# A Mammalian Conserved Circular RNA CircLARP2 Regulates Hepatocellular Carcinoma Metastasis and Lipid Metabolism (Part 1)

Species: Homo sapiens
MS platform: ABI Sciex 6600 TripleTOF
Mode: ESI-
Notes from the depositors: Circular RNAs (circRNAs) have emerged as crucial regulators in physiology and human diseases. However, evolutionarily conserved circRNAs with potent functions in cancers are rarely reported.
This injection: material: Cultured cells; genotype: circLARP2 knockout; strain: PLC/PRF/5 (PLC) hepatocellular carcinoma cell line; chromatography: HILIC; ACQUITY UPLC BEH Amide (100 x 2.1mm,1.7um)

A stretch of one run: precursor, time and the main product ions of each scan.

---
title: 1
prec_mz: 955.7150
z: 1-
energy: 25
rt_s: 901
mz: [112.9849, 139.0502, 447.3753, 475.7874, 827.7033]
h: [100, 4, 5, 5, 8]

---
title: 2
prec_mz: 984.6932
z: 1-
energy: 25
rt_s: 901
mz: [112.9848, 168.0439, 281.2515, 291.3123, 301.9489, 406.9341, 924.7681]
h: [100, 7, 9, 8, 12, 7, 26]

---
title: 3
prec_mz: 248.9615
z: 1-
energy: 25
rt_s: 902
mz: [112.9849, 180.9100, 180.9733]
h: [100, 4, 2]

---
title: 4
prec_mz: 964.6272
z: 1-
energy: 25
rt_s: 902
mz: [80.8988, 112.9848, 121.1488, 215.1993, 215.2188, 281.2495, 305.2542, 367.3606, 419.4658, 751.4987, 828.6570, 896.6483]
h: [5, 10, 6, 9, 7, 100, 7, 27, 7, 6, 57, 7]

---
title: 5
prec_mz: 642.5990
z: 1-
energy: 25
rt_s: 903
mz: [108.1114, 317.0750, 354.9250, 419.2514, 543.1243]
h: [90, 96, 93, 99, 100]

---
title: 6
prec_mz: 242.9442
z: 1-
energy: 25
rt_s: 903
mz: [146.9608, 174.9559]
h: [26, 100]

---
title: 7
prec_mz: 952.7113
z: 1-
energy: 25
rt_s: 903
mz: [112.9850, 116.8926, 180.8247, 473.2464]
h: [100, 4, 4, 4]

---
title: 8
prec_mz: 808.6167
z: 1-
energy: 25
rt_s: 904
mz: [100.9330, 115.9200, 158.9753, 338.8634, 445.3438]
h: [16, 100, 74, 5, 6]

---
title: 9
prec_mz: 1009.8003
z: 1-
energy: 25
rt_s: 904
mz: [112.9851, 170.1086, 217.7995, 268.1922, 279.2350, 281.2497, 456.9118, 667.5272, 669.5362, 949.7807]
h: [46, 17, 18, 17, 22, 60, 17, 42, 36, 100]

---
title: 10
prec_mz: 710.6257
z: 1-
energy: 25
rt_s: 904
mz: [85.0939, 259.7264, 301.9006, 317.0675, 342.0605, 345.7973, 348.7781, 517.3474, 671.6877]
h: [49, 57, 100, 54, 49, 53, 49, 58, 63]

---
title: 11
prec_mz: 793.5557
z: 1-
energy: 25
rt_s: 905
mz: [87.9243, 103.9196, 141.9591, 157.9556, 159.9332, 185.9496, 216.7778, 256.2386, 335.8237, 509.3171, 524.1158, 701.5512, 733.5296, 747.5482, 793.5593]
h: [26, 62, 15, 16, 22, 38, 14, 15, 14, 34, 15, 18, 23, 58, 100]

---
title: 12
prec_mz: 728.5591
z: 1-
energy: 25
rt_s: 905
mz: [78.9180, 98.1027, 173.8384, 281.2493, 309.2788]
h: [100, 6, 7, 39, 9]

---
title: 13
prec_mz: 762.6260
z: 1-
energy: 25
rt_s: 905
mz: [112.9849]
h: [100]

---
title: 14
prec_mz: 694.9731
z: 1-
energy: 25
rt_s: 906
mz: [237.2235, 263.2391, 349.3479, 366.3776, 367.3612, 392.3915, 393.3952, 408.3854, 600.6165, 616.6073, 618.6257, 648.6326, 649.6355]
h: [9, 10, 6, 7, 5, 23, 4, 4, 2, 3, 6, 100, 40]

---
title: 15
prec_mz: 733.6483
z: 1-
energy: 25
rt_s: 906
mz: [82.9534, 84.0082, 319.1942, 419.6860, 586.6824]
h: [36, 100, 14, 15, 17]

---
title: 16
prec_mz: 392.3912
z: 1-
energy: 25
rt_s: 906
mz: [85.1676, 176.1849, 189.0077, 392.3913]
h: [2, 2, 3, 100]

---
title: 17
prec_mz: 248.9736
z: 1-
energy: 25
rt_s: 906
mz: [112.9849, 180.9732, 248.9740]
h: [82, 2, 100]

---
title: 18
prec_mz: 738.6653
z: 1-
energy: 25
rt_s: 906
mz: [89.0236, 692.5971]
h: [100, 3]

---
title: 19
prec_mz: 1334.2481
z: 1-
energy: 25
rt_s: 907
mz: [81.1086, 117.0728, 187.7802, 216.0675, 237.7759, 369.9665]
h: [79, 91, 84, 100, 85, 84]

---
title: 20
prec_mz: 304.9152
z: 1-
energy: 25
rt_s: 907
mz: [146.9608, 174.9559, 301.9430, 304.9152]
h: [16, 100, 2, 4]

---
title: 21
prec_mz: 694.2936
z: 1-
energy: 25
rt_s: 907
mz: [237.2223, 263.2390, 349.3498, 366.3752, 367.3602, 392.3922, 408.3871, 618.6219, 648.6324]
h: [6, 7, 3, 5, 5, 20, 4, 5, 100]

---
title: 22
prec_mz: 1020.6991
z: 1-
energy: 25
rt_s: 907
mz: [112.9849, 180.9735, 301.9023, 333.3497, 860.6940, 985.6302]
h: [100, 10, 5, 4, 5, 5]

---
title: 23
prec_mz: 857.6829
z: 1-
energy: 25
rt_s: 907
mz: [78.9583, 83.9805, 168.0428, 236.0082, 281.2502, 282.2532, 368.3606, 567.4043, 659.7944, 737.6060, 743.5598, 797.6564, 857.6945]
h: [12, 9, 24, 8, 41, 27, 13, 10, 9, 9, 15, 100, 17]

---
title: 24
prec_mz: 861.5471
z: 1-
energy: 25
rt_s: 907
mz: [143.1422, 793.5546, 801.6866]
h: [16, 31, 100]

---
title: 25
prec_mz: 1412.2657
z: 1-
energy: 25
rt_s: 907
mz: [112.9849, 123.0857, 148.8283, 450.8050, 654.1054, 1166.3239]
h: [100, 10, 12, 13, 14, 12]

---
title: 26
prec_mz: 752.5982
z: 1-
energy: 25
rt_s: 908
mz: [102.9560, 103.0394, 170.1014, 216.2520]
h: [100, 64, 33, 39]

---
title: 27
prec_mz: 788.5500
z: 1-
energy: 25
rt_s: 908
mz: [139.0069, 152.9963, 192.1320, 255.2319, 281.2507, 283.2659, 301.9039, 419.2583, 479.0117, 485.7498, 597.0981, 652.4503, 701.5189, 728.5596]
h: [81, 56, 29, 33, 100, 68, 84, 35, 35, 29, 28, 26, 43, 39]

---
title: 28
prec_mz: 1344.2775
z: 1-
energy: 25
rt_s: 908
mz: [222.0507, 263.2402, 366.3739, 392.3925, 616.6126, 618.6251, 648.6323, 649.6340, 766.4849, 1259.5980]
h: [2, 4, 3, 7, 2, 3, 100, 3, 3, 3]

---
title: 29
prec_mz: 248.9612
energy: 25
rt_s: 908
mz: [112.9849]
h: [100]

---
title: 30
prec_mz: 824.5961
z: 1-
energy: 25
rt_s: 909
mz: [146.9605, 174.9561, 249.0413, 281.2538]
h: [32, 100, 12, 11]

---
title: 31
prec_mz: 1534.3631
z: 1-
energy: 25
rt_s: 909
mz: [94.1911, 97.9929, 149.9835, 301.9051, 838.7159]
h: [39, 29, 31, 71, 100]

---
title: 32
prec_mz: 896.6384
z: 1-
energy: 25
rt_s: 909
mz: [119.0817, 160.0209, 253.2180, 281.2495, 286.0018, 367.3614, 564.4013, 828.6546]
h: [3, 3, 4, 100, 3, 27, 5, 32]

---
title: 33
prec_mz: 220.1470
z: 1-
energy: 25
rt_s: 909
mz: [84.9899, 159.8936, 180.0961, 188.9201, 220.1475]
h: [5, 6, 6, 6, 100]

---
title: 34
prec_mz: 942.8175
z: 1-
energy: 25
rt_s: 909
mz: [102.0263, 102.9562, 112.9843, 114.8854, 236.1063, 279.2344, 281.2493, 293.1772, 301.9478, 307.2665, 375.9317, 379.2966, 393.3767, 395.3908, 445.3353, 498.8416, 874.9147, 882.6993]
h: [12, 43, 11, 12, 39, 56, 100, 38, 18, 50, 12, 11, 18, 17, 12, 13, 12, 47]

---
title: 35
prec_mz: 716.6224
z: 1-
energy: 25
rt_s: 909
mz: [182.0062, 253.2189, 255.2335, 281.2494, 366.3765, 392.3902, 648.6330, 716.6213]
h: [9, 46, 43, 63, 13, 26, 100, 15]

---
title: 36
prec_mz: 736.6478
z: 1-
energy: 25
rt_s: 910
mz: [87.0079, 88.7231, 193.4806, 225.6844, 301.9036]
h: [100, 17, 18, 18, 39]

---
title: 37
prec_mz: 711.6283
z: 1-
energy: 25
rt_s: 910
mz: [88.6197, 89.1165, 90.5610]
h: [81, 89, 100]

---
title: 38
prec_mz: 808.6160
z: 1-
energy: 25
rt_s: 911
mz: [100.9329, 115.9201, 116.9301, 158.9755, 160.8927, 238.3023]
h: [15, 100, 2, 76, 4, 2]

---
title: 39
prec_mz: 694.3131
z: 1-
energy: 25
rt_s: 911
mz: [103.8811, 237.2228, 263.2395, 366.3771, 367.3590, 392.3921, 540.0137, 600.6111, 616.6031, 618.6203, 648.6325]
h: [2, 7, 8, 5, 5, 23, 2, 4, 4, 6, 100]

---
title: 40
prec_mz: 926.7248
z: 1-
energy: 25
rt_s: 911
mz: [112.9852, 140.9565, 217.2538, 305.2504, 358.7559, 391.3629, 393.3760, 419.3933, 536.9733, 866.7029]
h: [37, 11, 16, 22, 11, 26, 100, 28, 10, 70]

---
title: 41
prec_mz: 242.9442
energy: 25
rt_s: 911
mz: [146.9608, 174.9560]
h: [26, 100]

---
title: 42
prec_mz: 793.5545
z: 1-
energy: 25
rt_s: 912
mz: [87.9246, 103.9194, 123.9461, 134.0870, 141.9597, 153.0674, 159.9335, 185.9500, 301.9025, 415.8285, 509.3175, 513.3173, 653.5260, 701.5549, 733.5363, 747.5524, 748.5632, 793.5544]
h: [25, 71, 15, 11, 20, 12, 23, 24, 22, 11, 30, 12, 12, 14, 23, 61, 18, 100]

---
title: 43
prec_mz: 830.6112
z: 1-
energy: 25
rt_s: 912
mz: [112.9849, 168.0430, 193.9927, 255.2353, 281.2496, 282.2517, 283.2595, 301.8986, 424.1017, 490.3689, 770.5757, 773.8410]
h: [47, 13, 5, 7, 100, 9, 5, 4, 4, 4, 24, 4]

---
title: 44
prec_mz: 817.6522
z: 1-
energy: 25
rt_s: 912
mz: [266.0756, 269.2513, 272.8873, 282.2524, 481.7673, 747.5333, 773.6680, 817.6532]
h: [3, 3, 2, 3, 2, 3, 3, 100]

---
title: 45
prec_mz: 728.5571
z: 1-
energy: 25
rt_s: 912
mz: [78.9180, 214.7989, 220.0077, 248.7871, 281.2487, 363.8046, 417.0533, 486.5102]
h: [100, 5, 5, 5, 31, 6, 6, 7]

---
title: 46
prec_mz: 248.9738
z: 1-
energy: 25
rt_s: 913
mz: [112.9849, 180.9095, 180.9734, 248.9740]
h: [100, 3, 2, 79]

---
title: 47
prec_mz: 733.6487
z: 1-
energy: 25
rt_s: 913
mz: [78.9487, 82.9533, 84.0081, 121.8622, 315.8035]
h: [32, 46, 100, 33, 36]

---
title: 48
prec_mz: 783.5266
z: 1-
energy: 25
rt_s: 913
mz: [103.8914, 103.9196, 149.9053, 175.9203, 386.1581, 499.2888, 503.2867, 530.2100, 653.2406, 675.8292, 737.5179, 783.5293]
h: [22, 83, 42, 55, 40, 24, 53, 23, 25, 27, 43, 100]

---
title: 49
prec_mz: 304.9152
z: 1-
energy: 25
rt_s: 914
mz: [146.9608, 174.9559, 304.9152]
h: [17, 100, 3]

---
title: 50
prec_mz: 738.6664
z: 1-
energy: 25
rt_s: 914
mz: [75.9441, 89.0236, 111.9089, 115.0691, 213.9709, 299.7977, 301.9117, 366.6972, 420.1334, 436.9306, 596.8922, 692.1671, 692.5940]
h: [3, 100, 3, 4, 10, 4, 7, 4, 5, 4, 4, 4, 6]

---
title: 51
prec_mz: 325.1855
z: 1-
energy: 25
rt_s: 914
mz: [91.0851, 102.9558, 104.9528, 121.9429, 130.8403, 139.8868, 146.9608, 189.0078, 325.1848]
h: [2, 2, 5, 2, 2, 2, 5, 38, 100]

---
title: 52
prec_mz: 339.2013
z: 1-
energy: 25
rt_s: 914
mz: [112.9848, 131.1691, 134.9765, 156.9987, 158.9281, 202.9638, 230.9982, 245.9976, 301.9025, 339.2009]
h: [4, 3, 3, 3, 4, 5, 3, 3, 5, 100]

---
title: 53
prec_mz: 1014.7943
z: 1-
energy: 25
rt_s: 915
mz: [78.9581, 141.0411, 259.2440, 283.7552, 303.2341, 329.2505, 331.2692, 684.6469, 728.5668, 1014.7942]
h: [6, 3, 6, 4, 100, 39, 6, 4, 5, 59]

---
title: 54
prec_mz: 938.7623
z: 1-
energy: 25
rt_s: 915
mz: [112.9851, 253.2191, 255.2339, 281.2495, 301.9477, 375.2331, 656.5086, 674.5180, 938.7632]
h: [2, 4, 14, 100, 3, 4, 2, 5, 44]

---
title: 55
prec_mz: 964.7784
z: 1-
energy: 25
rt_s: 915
mz: [149.8976, 211.0964, 253.2202, 255.2333, 281.2497, 375.2336, 401.2490, 631.2587, 964.7778]
h: [2, 2, 2, 6, 100, 4, 3, 2, 34]

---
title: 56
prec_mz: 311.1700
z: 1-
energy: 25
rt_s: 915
mz: [146.9608, 174.9560, 242.9440, 311.1693]
h: [8, 100, 4, 18]

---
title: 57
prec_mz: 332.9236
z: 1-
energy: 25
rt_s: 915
mz: [112.9849, 180.9734, 217.8032, 244.2699, 264.8731, 264.9388, 265.1483]
h: [100, 8, 5, 3, 4, 3, 21]

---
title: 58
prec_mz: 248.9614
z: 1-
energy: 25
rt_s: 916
mz: [112.9849, 180.9101, 180.9729]
h: [100, 4, 2]

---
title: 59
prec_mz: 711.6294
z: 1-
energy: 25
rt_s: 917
mz: [84.2794, 137.2984, 218.2343, 312.8798]
h: [61, 61, 100, 78]

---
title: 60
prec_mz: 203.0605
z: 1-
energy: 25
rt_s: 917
mz: [114.9380, 115.9199, 118.9657, 156.9989, 158.9973, 160.8927, 161.0129, 175.0655, 201.0453, 203.0605]
h: [11, 2, 11, 7, 6, 3, 100, 3, 3, 25]

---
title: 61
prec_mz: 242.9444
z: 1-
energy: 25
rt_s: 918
mz: [146.9608, 174.9559]
h: [27, 100]

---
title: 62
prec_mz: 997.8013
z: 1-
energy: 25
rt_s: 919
mz: [78.9581, 96.0514, 102.9553, 112.9851, 168.0426, 200.8763, 214.8657, 267.2330, 281.2502, 301.9033, 410.8859, 543.6289, 655.5256, 669.5359, 937.7820]
h: [13, 10, 13, 30, 35, 12, 15, 23, 29, 10, 11, 11, 35, 24, 100]

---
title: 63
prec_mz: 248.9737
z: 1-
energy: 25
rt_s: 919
mz: [112.9849, 180.9095, 180.9730, 248.9740]
h: [100, 3, 3, 69]

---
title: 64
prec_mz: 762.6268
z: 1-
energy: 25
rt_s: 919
mz: [112.9848, 121.1066, 253.2184, 255.2343, 261.8399, 280.2035, 410.8015, 469.9048, 646.1432, 702.5516]
h: [100, 12, 26, 27, 10, 12, 12, 12, 13, 15]

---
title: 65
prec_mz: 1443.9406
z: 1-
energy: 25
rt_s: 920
mz: [78.9583, 152.9950, 253.2175, 279.2333, 301.9060, 389.2073, 1168.2253]
h: [35, 53, 100, 65, 34, 28, 29]

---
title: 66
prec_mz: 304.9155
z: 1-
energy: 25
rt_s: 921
mz: [146.9608, 174.9560, 301.9493, 304.9149]
h: [16, 100, 2, 4]

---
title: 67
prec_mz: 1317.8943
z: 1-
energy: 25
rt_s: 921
mz: [78.9582, 152.9956, 199.1705, 227.2025, 253.2177, 331.0608, 363.1968, 389.2112, 400.3200, 407.2226, 417.2404, 453.6940, 617.4205, 643.4379, 656.9496, 966.4131, 1287.5070, 1317.8851]
h: [28, 46, 9, 25, 100, 4, 8, 41, 4, 12, 5, 5, 16, 20, 5, 4, 5, 14]

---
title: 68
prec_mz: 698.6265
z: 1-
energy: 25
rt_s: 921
mz: [103.5490, 108.8290, 112.2924, 213.9788, 301.9059, 497.0819]
h: [32, 38, 33, 100, 75, 39]

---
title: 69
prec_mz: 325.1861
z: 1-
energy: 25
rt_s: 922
mz: [104.9530, 121.9433, 126.9039, 146.9608, 174.9553, 188.8923, 189.0079, 279.8576, 304.8516, 325.1851]
h: [5, 2, 2, 4, 2, 2, 24, 4, 2, 100]

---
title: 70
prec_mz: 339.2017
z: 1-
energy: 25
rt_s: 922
mz: [79.0429, 102.0559, 112.9854, 114.9386, 116.0838, 134.9766, 186.9292, 202.9651, 203.9373, 302.1914, 339.2008]
h: [3, 3, 5, 3, 3, 4, 3, 5, 6, 3, 100]

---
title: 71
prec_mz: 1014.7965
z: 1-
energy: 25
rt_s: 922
mz: [84.9896, 89.9879, 94.1089, 148.9881, 163.1476, 217.8081, 303.2340, 329.2516, 483.1474, 768.2708, 1014.7913]
h: [15, 14, 16, 17, 15, 29, 100, 27, 19, 17, 64]

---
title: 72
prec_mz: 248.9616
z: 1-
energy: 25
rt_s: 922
mz: [112.9849, 180.9105, 180.9738]
h: [100, 3, 2]

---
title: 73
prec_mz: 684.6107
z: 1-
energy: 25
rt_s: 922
mz: [99.4757, 134.7073, 144.8283, 147.4689, 170.6308, 188.0264, 216.2245, 217.5263]
h: [89, 73, 75, 87, 88, 80, 72, 100]

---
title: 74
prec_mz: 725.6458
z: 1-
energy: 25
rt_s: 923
mz: [76.1020, 101.9392, 101.9906, 108.0136, 301.8993, 330.1440]
h: [44, 41, 48, 46, 100, 56]
